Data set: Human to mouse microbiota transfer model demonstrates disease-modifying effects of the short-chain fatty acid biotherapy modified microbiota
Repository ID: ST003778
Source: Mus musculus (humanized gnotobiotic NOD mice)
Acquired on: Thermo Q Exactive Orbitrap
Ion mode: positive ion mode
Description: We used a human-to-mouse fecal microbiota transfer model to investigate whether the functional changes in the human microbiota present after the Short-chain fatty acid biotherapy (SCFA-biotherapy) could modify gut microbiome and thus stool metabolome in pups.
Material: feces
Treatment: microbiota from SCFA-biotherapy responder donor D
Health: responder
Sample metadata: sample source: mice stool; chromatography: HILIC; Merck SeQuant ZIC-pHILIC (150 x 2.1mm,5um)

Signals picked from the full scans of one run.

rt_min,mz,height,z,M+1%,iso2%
3.61,378.1739,7.1e6,1,27,-
3.67,315.2535,1.0e8,1,19,-
3.67,297.2429,6.7e7,1,21,-
3.67,490.2914,2.4e7,1,30,6
3.67,396.1845,1.6e7,1,24,-
3.67,233.1541,1.5e7,-,-,-
3.67,466.2291,8.4e6,1,23,-
3.69,332.2802,2.1e7,1,23,-
3.78,317.2694,7.4e6,1,22,-
3.78,484.2682,6.0e6,-,-,-
3.90,489.3104,6.2e6,-,-,-
3.95,224.1862,2.5e7,1,10,-
3.96,207.1597,4.6e7,1,11,-
3.96,380.1918,8.3e6,1,19,-
4.04,397.1795,1.5e7,1,18,-
4.04,288.2902,9.4e6,1,20,-
4.05,520.3393,1.4e7,1,35,-
4.05,478.2935,6.0e6,1,28,-
4.07,522.3561,8.6e6,1,33,-
4.07,585.2922,8.2e6,1,32,-
4.08,454.2937,3.9e7,1,23,4
4.08,496.3409,2.3e7,-,-,-
4.25,441.3733,2.0e7,-,-,-
4.34,442.3769,6.7e6,-,-,-
4.37,497.3456,7.3e6,-,-,-
4.38,441.2813,1.4e7,-,-,-
4.46,245.1864,1.4e7,-,-,-
4.52,457.3680,8.2e6,1,34,-
4.56,440.2779,6.0e7,-,-,-
4.56,426.2627,1.3e7,-,-,-
4.58,595.3494,1.5e7,1,38,-
4.61,593.3342,3.0e7,1,38,-
4.62,651.3609,9.4e6,1,39,-
4.64,591.3189,1.7e7,1,42,-
4.64,231.1708,9.3e6,1,15,-
4.70,452.3125,5.9e6,1,24,-
4.73,639.3243,8.1e6,1,43,12
4.88,441.3733,1.5e7,1,34,6
4.90,533.3285,1.8e7,-,-,-
4.90,457.3683,6.9e6,1,35,-
4.96,271.0606,1.4e7,1,18,-
4.97,426.3222,1.0e7,1,27,-
4.99,245.1864,1.4e7,1,15,-
5.02,309.2065,8.2e6,1,21,-
5.02,549.2919,7.2e6,1,33,-
5.03,362.2542,1.8e7,1,23,-
5.03,639.3245,1.6e7,1,37,10
5.03,277.1290,9.8e6,1,11,-
5.03,556.2987,9.8e6,1,36,-
5.03,332.1821,7.0e6,1,16,31
5.05,231.1708,1.4e7,1,13,-
5.08,373.2334,7.5e6,-,-,-
5.12,297.1443,1.6e7,-,-,-
5.15,355.1866,7.8e6,1,31,-
5.17,349.1518,1.6e7,-,-,-
5.17,613.2828,9.0e6,1,30,19
5.23,269.1751,1.2e7,1,18,-
5.24,311.1603,9.4e6,-,-,-
5.32,238.0715,1.2e7,-,-,-
5.39,441.3732,2.1e7,-,-,-
5.41,211.1334,1.1e7,-,-,-
5.55,193.1228,6.2e6,-,-,-
5.70,457.3681,1.0e7,-,-,-
5.71,442.3766,7.5e6,-,-,-
5.88,253.0710,8.6e6,1,14,-
5.91,184.0609,1.4e7,1,10,-
5.91,231.1706,1.0e7,1,13,-
5.91,240.1235,6.0e6,-,-,-
5.94,255.0860,8.4e6,1,17,-
5.96,272.1129,1.5e7,-,-,-
6.00,114.0915,6.9e6,-,-,-
6.02,203.1394,7.3e6,1,12,-
6.03,271.0605,7.9e7,1,18,-
6.03,309.0868,8.1e6,-,-,-
6.03,224.1034,7.6e6,-,-,-
6.12,219.0868,1.2e7,1,10,-
6.14,227.1028,8.8e6,1,12,-
6.14,127.0389,6.3e6,-,-,-
6.20,212.0946,7.3e6,-,-,-
6.27,312.1076,8.1e6,-,-,-
6.47,255.0655,1.8e8,1,16,2
6.55,271.0815,1.6e8,1,14,2
6.55,288.1081,4.6e7,1,14,2
6.55,235.1082,7.0e6,-,-,-
6.56,293.0634,3.4e7,1,15,-
6.61,100.0758,3.5e8,1,0,-
6.62,199.1446,4.0e7,-,-,-
6.64,101.0791,2.2e7,1,2,-
6.82,118.0864,9.6e6,-,-,-
7.00,123.0555,5.7e7,-,-,-
7.42,271.0607,2.5e7,1,17,2
7.43,340.2599,1.9e7,-,-,-
7.51,340.7616,6.7e6,2,25,-
7.52,453.3443,1.3e8,1,29,5
7.52,255.0657,1.0e8,1,16,2
7.52,470.3710,2.8e7,1,29,5
7.54,679.5119,7.3e7,1,39,9
7.54,227.1760,3.3e7,1,16,-
7.54,475.3260,1.0e7,1,20,-
7.54,696.5387,9.8e6,1,47,10
7.54,496.3406,7.5e6,1,29,-
7.54,387.2495,6.2e6,-,-,-
7.55,309.0874,2.4e7,1,19,-
7.57,613.2828,2.7e7,1,31,12
7.57,349.1522,1.9e7,1,13,15
7.57,235.1082,7.8e6,1,21,-
7.57,302.3058,7.7e6,1,22,-
7.57,225.1239,6.9e6,-,-,-
7.58,271.0818,1.6e8,1,12,-
7.58,288.1084,5.1e7,1,13,-
7.58,440.2780,4.6e7,1,22,-
7.58,454.2948,1.9e7,1,28,-
7.58,312.1083,1.8e7,-,-,-
7.58,236.0924,1.6e7,1,10,-
7.58,426.2626,1.2e7,1,27,-
7.58,294.0976,9.9e6,-,-,-
7.58,288.2902,9.3e6,1,15,-
7.58,310.1475,8.1e6,-,-,-
7.58,155.0819,8.1e6,-,-,-
7.58,127.0390,6.6e6,-,-,-
7.60,160.0973,1.7e8,1,7,-
7.60,123.0556,1.6e8,1,7,-
7.60,303.1341,2.0e7,1,24,-
7.60,142.0866,1.8e7,-,-,-
7.60,154.0979,1.7e7,-,-,-
7.60,127.0505,1.7e7,-,-,-
7.60,240.1236,1.5e7,1,13,-
7.60,226.1080,1.4e7,-,-,-
7.60,344.2800,1.0e7,1,18,-
7.60,382.1488,1.0e7,1,21,-
7.60,281.1498,9.7e6,-,-,-
7.60,593.3337,8.0e6,1,29,-
7.60,591.3179,6.7e6,1,33,-
7.60,310.1290,6.5e6,-,-,-
7.60,342.1539,6.1e6,-,-,-
7.61,210.1132,8.2e6,-,-,-
7.61,443.1617,6.5e6,-,-,-
7.63,246.1704,6.6e6,-,-,-
7.64,203.1396,2.8e7,1,11,-
7.64,211.1335,1.3e7,1,13,-
7.66,273.0975,4.3e7,1,12,-
7.66,334.1645,1.1e7,-,-,-
7.66,193.1230,7.8e6,-,-,-
7.67,271.0607,1.1e7,-,-,-
7.67,218.0930,9.4e6,1,17,-
7.69,283.1083,1.6e7,1,28,-
7.69,233.1500,9.6e6,-,-,-
7.69,308.1726,8.3e6,1,19,-
7.69,142.0979,6.2e6,-,-,-
7.69,248.0924,5.9e6,-,-,-
7.70,200.0924,1.6e7,1,11,-
7.70,196.0975,1.5e7,-,-,-
7.70,255.1457,1.3e7,1,14,-
7.72,116.0708,5.1e7,1,6,-
7.72,222.0878,2.2e7,1,11,-
7.72,98.0602,1.1e7,-,-,-
7.72,238.1192,7.5e6,-,-,-
7.73,199.1084,2.2e7,1,11,-
7.73,174.1494,1.8e7,1,10,-
7.73,180.0660,1.2e7,-,-,-
7.73,285.1441,9.5e6,-,-,-
7.73,255.1341,6.0e6,-,-,-
7.75,190.1080,1.8e7,1,9,-
7.75,251.1030,7.4e6,-,-,-
7.79,158.0816,1.5e7,-,-,-
7.79,140.0822,1.1e7,-,-,-
7.79,235.1194,8.8e6,-,-,-
7.81,224.1034,2.7e7,-,-,-
7.81,258.1091,1.3e7,1,15,-
7.83,230.1028,6.9e7,-,-,-
7.84,311.1605,7.7e6,-,-,-
7.86,170.0928,1.3e7,1,7,-
7.87,229.1551,1.5e7,-,-,-
7.87,450.1612,1.4e7,1,18,-
7.87,206.0930,7.4e6,-,-,-
7.89,151.0618,9.8e6,-,-,-
7.93,241.0713,1.4e7,1,11,-
7.93,253.1186,8.7e6,1,17,-
7.96,124.0396,2.5e8,1,6,-
7.96,236.1034,8.2e6,1,15,-
7.96,256.1299,8.0e6,-,-,-
7.96,351.1680,7.5e6,-,-,-
7.96,231.1065,7.2e6,-,-,-
7.98,212.1036,3.2e7,-,-,-
7.99,238.1080,6.7e6,-,-,-
8.02,111.0441,7.4e6,-,-,-
8.04,206.0818,2.6e7,1,12,-
8.05,243.1344,8.5e7,1,12,2
8.05,174.0554,2.8e7,-,-,-
8.07,418.1612,7.9e6,-,-,-
8.10,192.0660,3.2e8,1,11,1
8.10,146.0603,1.1e8,1,9,-
8.10,186.1243,4.3e7,-,-,-
8.10,214.0480,2.5e7,1,12,-
8.10,213.1238,9.5e6,1,10,-
8.10,330.1009,5.9e6,-,-,-
8.11,189.1239,1.2e7,-,-,-
8.14,219.1344,1.3e7,-,-,-
8.14,615.4041,1.3e7,1,41,11
8.14,150.0917,1.1e7,-,-,-
8.16,186.0767,1.1e7,-,-,-
8.19,185.0926,2.2e7,1,10,-
8.19,250.1078,1.3e7,1,10,-
8.20,248.0923,1.0e7,1,12,-
8.20,204.0871,8.3e6,-,-,-
8.22,224.0923,7.3e6,-,-,-
8.22,313.1390,6.8e6,1,21,-
8.25,113.0711,9.6e6,-,-,-
8.26,254.1027,1.3e7,1,10,-
8.28,178.0901,1.0e8,1,7,5
8.28,133.0974,6.0e7,1,6,-
8.29,115.0868,6.5e6,-,-,-
8.31,227.1031,4.8e7,-,-,-
8.31,128.0821,1.1e7,-,-,-
8.35,244.1185,1.4e7,1,9,9
8.37,170.0816,2.2e7,1,11,-
8.38,219.0870,7.4e6,-,-,-
8.43,297.1446,1.7e7,-,-,-
8.43,218.1028,1.5e7,-,-,-
8.48,283.1412,9.8e6,-,-,-
8.51,336.1559,1.4e7,1,18,-
8.52,192.0885,1.2e7,1,8,-
8.52,260.1610,1.0e7,-,-,-
8.52,152.0709,7.5e6,1,11,-
8.58,234.0989,1.5e7,1,9,-
8.60,238.0716,1.8e7,-,-,-
8.60,319.1291,8.7e6,1,21,-
8.60,270.0966,8.2e6,-,-,-
8.60,134.0814,6.0e6,-,-,-
8.61,116.0708,6.0e7,1,6,-
8.61,256.0822,8.4e6,-,-,-
8.63,190.0504,2.0e7,1,12,-
8.63,245.0595,1.2e7,-,-,-
8.63,250.1188,8.6e6,-,-,-
8.63,375.1920,7.9e6,-,-,-
8.64,188.0923,1.0e7,-,-,-
8.64,256.1182,9.0e6,-,-,-
8.64,264.1345,8.8e6,1,16,-
8.67,214.1192,7.1e6,-,-,-
8.69,98.0601,1.1e7,-,-,-
8.70,158.0928,1.1e7,-,-,-
8.70,248.1135,1.0e7,-,-,-
8.72,230.1219,8.1e6,1,12,-
8.72,251.1021,7.9e6,-,-,-
8.73,272.1250,6.0e6,-,-,-
8.75,160.1336,7.4e7,1,8,-
8.75,204.1236,1.1e7,1,10,-
8.75,175.0831,6.8e6,-,-,-
8.76,229.1187,7.7e7,-,-,-
8.76,220.1184,3.5e7,-,-,-
8.78,286.1408,1.8e7,-,-,-
8.84,172.0972,2.3e7,1,9,-
8.85,126.0552,2.1e7,-,-,-
8.85,225.1238,5.9e6,-,-,-
8.87,222.1163,3.1e7,1,10,6
8.88,171.0769,7.5e6,-,-,-
8.91,257.1133,1.5e7,-,-,-
8.91,227.1395,7.9e6,-,-,-
8.93,285.1566,1.7e7,-,-,-
8.93,167.0456,6.2e6,-,-,-
8.96,306.1450,1.7e7,1,14,-
8.96,300.1201,8.6e6,-,-,-
8.99,196.0974,1.5e7,1,13,-
9.01,284.1247,6.2e6,-,-,-
9.07,281.1498,6.4e6,-,-,-
9.08,269.1249,1.4e7,-,-,-
9.13,230.0485,6.4e6,-,-,-
9.14,264.0982,2.0e7,1,15,-
9.14,242.1141,1.3e7,-,-,-
9.14,258.1453,6.6e6,-,-,-
9.14,236.0782,6.1e6,-,-,-
9.16,226.1289,6.5e6,-,-,-
9.19,180.1024,1.3e8,1,11,1
9.20,214.1080,1.3e7,-,-,-
9.25,231.0845,1.7e7,-,-,-
9.26,209.1035,1.0e7,-,-,-
9.26,254.1389,7.5e6,-,-,-
9.28,616.1873,8.2e6,-,-,-
9.29,238.1190,1.7e7,1,11,-
9.29,269.1129,8.7e6,-,-,-
9.29,197.0927,7.1e6,-,-,-
9.31,215.1031,1.5e8,1,11,-
9.31,271.1290,1.4e7,1,10,-
9.31,294.1553,8.9e6,1,19,-
9.31,154.0865,6.5e6,-,-,-
9.32,253.0935,2.3e7,-,-,-
9.32,136.0620,1.6e7,1,12,-
9.32,237.0851,1.4e7,1,11,-
9.32,275.0754,1.3e7,1,13,-
9.34,137.0460,2.3e8,1,6,-
9.34,450.1611,2.3e7,1,22,-
9.34,240.0982,1.4e7,-,-,-
9.38,268.1179,1.1e7,-,-,-
9.40,241.1551,6.0e7,1,15,-
9.40,273.1449,3.1e7,-,-,-
9.40,176.0922,7.9e6,-,-,-
9.43,278.0888,9.2e6,-,-,-
9.45,187.0718,1.2e7,1,9,-
9.48,162.0764,6.0e6,-,-,-
9.49,146.0815,1.9e7,1,7,-
9.49,325.1515,7.9e6,-,-,-
9.49,216.1347,6.2e6,-,-,-
9.51,258.1088,1.9e7,1,15,-
9.52,229.1550,4.8e8,1,12,1
9.52,112.0394,8.7e6,-,-,-
9.52,373.2335,6.0e6,-,-,-
9.55,166.0728,3.4e7,-,-,-
9.61,114.0663,7.8e6,-,-,-
9.63,206.1028,3.3e7,1,9,-
9.63,158.1179,1.2e7,1,10,-
9.63,281.1499,1.2e7,1,13,-
9.63,213.1238,8.1e6,-,-,-
9.64,228.0871,6.2e6,-,-,-
9.66,328.1609,8.7e6,-,-,-
9.67,141.0661,1.3e8,1,6,1
9.67,256.0820,2.8e7,1,13,-
9.69,144.0658,9.6e6,-,-,-
9.69,258.1336,8.1e6,-,-,-
9.70,239.1142,7.1e6,-,-,-
9.73,200.1036,1.7e7,-,-,-
9.76,247.1082,7.2e6,-,-,-
9.78,190.1079,1.9e7,-,-,-
9.78,174.0765,1.3e7,1,14,-
9.79,174.1130,1.4e7,1,10,-
9.79,154.0978,9.5e6,1,8,-
9.81,271.1406,1.3e8,1,11,-
9.81,143.0818,1.1e7,-,-,-
9.88,158.0927,6.9e6,-,-,-
9.90,166.0867,3.5e8,-,-,-
9.90,186.0878,1.7e7,1,9,-
9.91,392.1818,6.5e6,1,24,-
9.94,120.0810,8.9e7,1,9,-
9.94,167.0900,3.4e7,1,6,-
9.94,176.1140,1.4e7,-,-,-
9.94,217.1188,1.2e7,1,12,-
9.96,369.1657,1.6e7,1,23,-
9.97,255.1343,2.9e7,1,16,-
9.99,233.1500,1.5e7,1,15,-
10.02,242.1027,1.5e7,-,-,-
10.02,237.1239,1.1e7,1,14,-
10.03,267.1343,8.6e7,1,14,2
10.03,450.1613,7.7e6,-,-,-
10.06,200.0924,2.3e7,1,10,-
10.10,406.1497,6.9e6,-,-,-
10.11,226.0387,7.4e6,-,-,-
10.13,281.1115,6.9e6,-,-,-
10.14,259.1292,3.8e7,1,12,-
10.14,224.1145,6.5e6,-,-,-
10.17,137.0461,1.5e8,1,6,-
10.20,159.0281,6.7e6,-,-,-
10.22,364.1369,1.2e7,1,23,-
10.22,334.0925,6.8e6,1,21,-
10.23,228.0982,9.3e7,1,10,-
10.23,226.1077,1.8e7,-,-,-
10.23,245.1500,9.7e6,-,-,-
10.25,112.0507,2.1e8,1,5,-
10.25,455.1892,5.6e7,1,23,-
10.25,250.0805,7.9e6,-,-,-
10.25,307.1321,6.6e6,-,-,-
10.26,328.1610,7.9e6,1,16,-
10.28,284.1363,9.4e6,-,-,-
10.29,196.0976,8.4e6,-,-,-
10.29,431.1785,7.6e6,-,-,-
10.32,198.0879,3.8e7,1,9,-
10.32,261.0953,7.8e6,-,-,-
10.35,244.1182,1.2e7,-,-,-
10.35,115.0867,6.4e6,-,-,-
10.37,174.0224,4.0e7,-,-,-
10.37,255.1456,7.4e6,-,-,-
10.38,144.1022,2.8e7,1,9,-
10.44,140.0709,6.0e7,1,8,-
10.44,319.1392,1.6e7,1,17,-
10.46,160.0741,2.3e7,2,16,-
10.46,287.1238,1.4e7,1,13,-
10.46,272.1129,1.3e7,-,-,-
10.46,299.1238,9.3e6,-,-,-
10.49,86.0965,9.4e6,-,-,-
10.53,132.1021,1.8e8,1,7,-
10.53,366.1660,1.6e7,-,-,-
10.53,204.1228,1.3e7,1,12,-
10.53,204.1072,8.5e6,-,-,-
10.53,130.0500,7.8e6,-,-,-
10.53,467.2509,6.0e6,-,-,-
10.55,315.1668,5.4e7,1,15,3
10.55,285.1077,6.1e6,-,-,-
10.57,335.1816,7.2e7,1,19,-
10.57,254.1139,3.9e7,-,-,-
10.57,139.1193,1.5e7,-,-,-
10.57,206.0919,1.3e7,-,-,-
10.58,168.0659,2.1e7,1,9,-
10.58,192.1387,8.4e6,1,16,-
10.58,156.0659,8.3e6,-,-,-
10.60,342.1396,3.0e7,1,15,-
10.60,210.0876,1.3e7,-,-,-
10.60,160.0972,8.5e6,1,8,-
10.60,342.1984,6.0e6,-,-,-
10.61,204.0870,1.1e9,1,9,-
10.61,226.0690,2.1e8,1,9,1
10.61,186.0766,1.3e8,1,9,1
10.61,429.1485,3.2e7,1,20,4
